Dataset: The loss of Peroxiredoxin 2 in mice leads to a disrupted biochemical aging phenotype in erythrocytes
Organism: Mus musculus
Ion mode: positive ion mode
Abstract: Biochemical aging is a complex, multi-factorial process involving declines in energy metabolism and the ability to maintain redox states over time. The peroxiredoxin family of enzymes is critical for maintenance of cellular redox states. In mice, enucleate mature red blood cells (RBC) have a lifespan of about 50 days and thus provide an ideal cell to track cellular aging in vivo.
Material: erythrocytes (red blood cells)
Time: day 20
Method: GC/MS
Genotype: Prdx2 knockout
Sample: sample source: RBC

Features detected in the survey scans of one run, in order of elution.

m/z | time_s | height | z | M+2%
280.4 | 840 | 9.2e4 | - | -
266.3 | 840 | 6.0e4 | - | -
283.0 | 841 | 1.1e5 | - | -
97.1 | 841 | 5.8e4 | - | -
327.0 | 841 | 9.5e4 | - | -
328.1 | 841 | 5.8e4 | - | -
81.0 | 841 | 9.1e4 | - | -
149.2 | 841 | 8.7e4 | - | -
343.1 | 841 | 8.2e4 | - | -
146.3 | 841 | 6.5e4 | - | -
74.1 | 842 | 1.2e5 | - | -
282.1 | 842 | 1.6e5 | - | -
205.0 | 842 | 8.6e4 | - | -
77.1 | 842 | 8.7e4 | - | -
131.1 | 842 | 5.8e4 | - | -
340.2 | 842 | 7.0e4 | - | -
221.2 | 843 | 1.3e5 | - | -
117.1 | 843 | 7.3e4 | - | -
148.0 | 843 | 6.1e4 | - | -
299.0 | 843 | 6.0e4 | - | -
146.7 | 843 | 1.6e5 | - | -
149.1 | 843 | 7.4e4 | - | -
415.1 | 844 | 6.5e4 | - | -
72.3 | 844 | 1.4e5 | - | -
133.0 | 844 | 1.6e5 | - | -
193.3 | 844 | 1.3e5 | - | -
205.4 | 845 | 1.0e5 | - | -
132.2 | 845 | 7.8e4 | - | -
280.2 | 846 | 1.0e5 | - | -
299.2 | 846 | 7.0e4 | - | -
56.0 | 846 | 6.8e4 | - | -
193.1 | 847 | 1.2e5 | - | -
279.7 | 847 | 6.6e4 | - | -
72.3 | 847 | 1.4e5 | - | -
133.2 | 847 | 1.2e5 | - | -
190.5 | 848 | 8.1e4 | - | -
205.3 | 849 | 1.5e5 | - | -
343.1 | 849 | 9.0e4 | - | -
93.1 | 849 | 6.1e4 | - | -
249.2 | 849 | 8.4e4 | - | -
